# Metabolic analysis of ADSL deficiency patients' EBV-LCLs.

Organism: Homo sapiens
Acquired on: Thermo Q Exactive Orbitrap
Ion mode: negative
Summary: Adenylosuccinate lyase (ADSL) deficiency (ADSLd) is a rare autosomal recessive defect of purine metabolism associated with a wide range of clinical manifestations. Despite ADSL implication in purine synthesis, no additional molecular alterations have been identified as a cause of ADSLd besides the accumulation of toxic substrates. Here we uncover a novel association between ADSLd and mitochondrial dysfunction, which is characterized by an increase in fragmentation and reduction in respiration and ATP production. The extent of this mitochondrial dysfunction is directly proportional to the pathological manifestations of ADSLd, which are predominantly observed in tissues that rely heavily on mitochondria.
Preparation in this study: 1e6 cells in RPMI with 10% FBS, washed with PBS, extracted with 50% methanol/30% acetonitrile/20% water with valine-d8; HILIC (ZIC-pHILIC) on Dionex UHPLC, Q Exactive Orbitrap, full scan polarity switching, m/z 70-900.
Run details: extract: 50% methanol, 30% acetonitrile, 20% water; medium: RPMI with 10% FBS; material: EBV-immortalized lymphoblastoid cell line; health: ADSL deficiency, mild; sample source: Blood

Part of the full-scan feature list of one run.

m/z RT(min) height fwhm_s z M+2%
255.233 1.35 8.4e6 11 1 1
303.145 1.35 2.6e6 9 1 -
277.145 1.35 2.5e6 9 1 -
742.541 1.35 8.7e5 20 1 -
844.572 1.35 6.4e5 20 1 -
842.557 1.35 6.2e5 15 1 -
868.573 1.35 6.1e5 19 1 -
870.589 1.35 6.0e5 22 1 -
251.096 1.37 1.8e6 8 1 -
227.202 1.37 1.5e6 10 1 -
820.573 1.39 4.9e6 22 1 15
792.541 1.39 2.3e6 19 1 -
846.589 1.39 1.9e6 23 1 -
277.181 1.39 1.9e6 9 1 -
199.170 1.39 1.7e6 9 1 -
794.556 1.39 1.3e6 20 1 10
818.557 1.39 1.2e6 20 1 -
436.246 1.39 1.0e6 14 1 -
374.245 1.41 1.2e7 11 1 3
763.563 1.41 1.6e6 19 1 15
239.060 1.43 6.4e5 18 - -
395.244 1.45 1.3e7 11 1 4
333.092 1.49 1.2e7 8 1 4
192.049 1.49 5.7e6 8 1 4
289.102 1.49 1.2e6 8 1 -
165.041 1.54 1.3e6 10 - -
242.176 1.54 8.7e5 6 1 -
171.103 1.60 1.0e6 9 1 -
237.125 1.62 8.7e6 9 1 -
215.093 1.62 6.1e5 8 - -
190.054 1.64 7.9e6 4 1 -
115.077 1.64 1.9e6 49 - -
192.067 1.64 1.0e6 4 - -
135.045 1.64 9.9e5 6 - -
201.077 1.64 7.1e5 6 - -
245.103 1.64 6.1e5 5 - -
101.061 1.66 2.5e6 48 - -
143.916 1.66 1.1e6 6 - -
176.039 1.66 6.0e5 5 - -
166.054 1.68 3.1e6 81 - -
100.986 1.68 2.4e6 53 - -
90.971 1.68 7.3e5 20 - -
165.019 1.68 6.7e5 48 1 -
169.098 1.71 2.8e6 20 1 -
84.009 1.71 1.0e6 54 - -
218.103 1.75 5.5e6 10 1 -
102.056 1.75 8.2e5 36 - -
75.009 1.87 4.5e6 4 - -
75.009 1.94 3.6e7 4 - -
75.009 1.98 5.3e7 5 - -
75.009 2.02 8.1e7 7 - -
101.061 2.06 2.8e6 10 - -
100.986 2.06 2.0e6 7 - -
75.009 2.10 8.4e7 10 1 1
75.007 2.15 6.5e5 13 - -
143.108 2.19 1.3e6 6 - -
75.009 2.23 8.2e7 5 - -
87.045 2.23 1.6e6 20 - -
91.022 2.25 2.3e6 7 - -
101.061 2.27 3.0e6 19 - -
100.986 2.27 1.8e6 13 - -
103.999 2.27 6.4e5 116 - -
105.936 2.29 6.3e5 21 - -
190.054 2.31 2.0e6 6 1 -
75.009 2.33 9.0e7 14 1 -
91.022 2.33 2.4e6 5 1 -
100.986 2.33 2.0e6 9 - -
172.958 2.33 1.5e6 30 - -
84.009 2.33 8.6e5 41 - -
194.906 2.33 7.1e5 20 - -
170.997 2.33 6.4e5 50 - -
108.996 2.35 6.6e5 35 - -
75.009 2.38 9.3e7 5 1 -
91.022 2.40 2.5e6 62 - -
100.986 2.44 1.8e6 10 - -
129.092 2.46 8.0e5 58 - -
143.108 2.48 1.5e6 6 - -
116.929 2.48 8.3e5 70 - -
138.020 2.50 1.1e6 86 - -
114.936 2.50 8.3e5 8 - -
115.077 2.52 2.4e6 70 - -
239.140 2.54 1.6e6 39 1 -
130.931 2.54 9.2e5 9 - -
154.087 2.54 9.1e5 9 - -
237.125 2.56 1.6e7 8 1 1
135.045 2.56 4.9e6 4 1 -
173.045 2.56 1.3e6 6 - -
123.902 2.56 8.7e5 38 - -
157.051 2.56 7.2e5 6 - -
121.030 2.58 1.4e7 5 1 -
190.054 2.58 9.2e6 5 1 -
176.039 2.58 3.5e6 5 - -
101.061 2.58 3.2e6 49 - -
87.045 2.58 2.3e6 50 - -
353.049 2.58 2.0e6 5 - -
192.067 2.58 1.8e6 4 1 -
178.051 2.58 1.6e6 5 1 -
85.030 2.58 1.4e6 8 - -
129.056 2.58 1.4e6 6 1 -
186.114 2.58 8.6e5 4 - -
143.071 2.58 7.4e5 13 - -
159.056 2.58 6.6e5 4 - -
599.321 2.58 6.6e5 5 - -
121.041 2.61 4.4e6 5 1 2
137.036 2.61 1.4e6 5 - -
191.083 2.61 1.1e6 5 1 8
482.255 2.61 7.9e5 6 2 -
100.986 2.63 1.8e6 13 - -
192.034 2.63 6.9e5 6 - -
168.067 2.69 1.1e6 9 1 -
128.035 2.69 7.4e5 10 - -
194.906 2.71 6.4e5 56 - -
87.009 2.73 7.9e5 14 - -
84.009 2.73 7.1e5 18 - -
123.902 2.73 6.3e5 24 - -
170.997 2.77 7.1e5 57 - -
218.103 2.82 6.5e6 24 1 1
178.051 2.86 6.2e5 21 - -
130.051 2.90 1.4e6 25 1 -
166.054 2.92 3.1e6 89 - -
87.009 2.92 6.6e5 13 - -
166.018 3.03 8.0e5 8 - -
89.025 3.05 5.4e6 13 - -
134.047 3.15 2.7e6 13 1 -
115.077 3.15 2.0e6 9 - -
100.986 3.15 1.9e6 24 - -
89.024 3.17 2.1e7 6 1 -
160.062 3.21 2.0e6 24 1 -
181.051 3.21 2.0e6 24 1 -
84.009 3.21 6.9e5 6 - -
89.025 3.30 5.2e7 5 1 1
115.077 3.30 2.0e6 8 - -
87.045 3.32 1.4e6 9 - -
187.042 3.32 1.1e6 14 1 -
221.012 3.32 7.0e5 8 - -
89.024 3.34 5.1e7 6 1 -
100.986 3.34 1.9e6 13 - -
90.028 3.34 1.7e6 8 - -
172.958 3.36 2.2e6 54 - -
90.028 3.43 1.5e6 6 1 -
166.054 3.47 3.3e6 15 - -
115.077 3.47 2.0e6 9 - -
100.986 3.47 1.8e6 5 - -
129.092 3.49 7.1e5 18 - -
146.966 3.57 1.6e6 10 - -
123.902 3.57 6.0e5 8 - -
100.986 3.59 1.8e6 24 - -
121.030 3.62 1.0e6 15 - -
166.054 3.66 3.2e6 37 - -
164.072 3.68 3.5e6 16 1 -
115.077 3.70 2.1e6 19 - -
84.009 3.70 7.6e5 11 - -
306.058 3.72 8.5e5 14 1 -
123.902 3.72 6.8e5 9 - -
129.039 3.74 2.2e6 8 - -
121.030 3.83 9.8e5 5 - -
146.046 3.83 8.2e5 30 - -
213.013 3.87 9.8e5 16 1 -
123.902 3.87 7.2e5 25 - -
128.040 3.89 6.0e5 33 - -
150.017 3.91 1.3e6 33 1 -
279.060 3.91 8.6e5 27 - -
129.039 3.93 4.5e6 27 1 -
89.025 3.95 5.3e6 9 - -
217.083 3.95 1.4e6 30 1 -
121.030 3.95 1.0e6 9 - -
128.035 4.02 7.9e7 33 - -
302.001 4.04 1.4e6 30 - -
115.077 4.06 2.2e6 18 - -
87.045 4.10 1.7e6 17 - -
138.020 4.10 1.0e6 38 1 -
87.045 4.23 1.8e6 165 - -
121.030 4.23 1.0e6 23 - -
89.025 4.25 3.9e6 9 - -
129.039 4.25 3.2e6 9 - -
101.061 4.25 2.9e6 222 - -
100.986 4.25 1.9e6 5 - -
84.009 4.25 7.8e5 13 - -
123.902 4.25 7.3e5 11 - -
91.022 4.27 2.0e6 195 - -
116.035 4.29 8.0e5 34 - -
138.020 4.35 9.4e5 9 - -
89.025 4.38 3.3e6 13 - -
123.902 4.40 6.8e5 11 - -
146.046 4.42 1.7e7 33 - -
98.025 4.42 6.8e5 105 - -
147.049 4.52 9.7e5 33 1 -
84.009 4.65 7.5e5 18 1 -
130.087 4.67 1.3e7 41 1 -
169.098 4.69 1.0e6 144 1 -
121.030 4.75 1.0e6 90 - -
94.981 4.78 8.0e6 208 1 -
115.077 4.78 2.0e6 58 - -
123.902 4.78 7.7e5 18 - -
148.044 4.90 1.9e6 14 1 5
84.009 4.90 6.5e5 6 - -
123.902 4.92 6.5e5 6 - -
123.902 5.01 6.3e5 5 - -
89.025 5.07 2.2e6 60 - -
84.009 5.07 7.4e5 13 - -
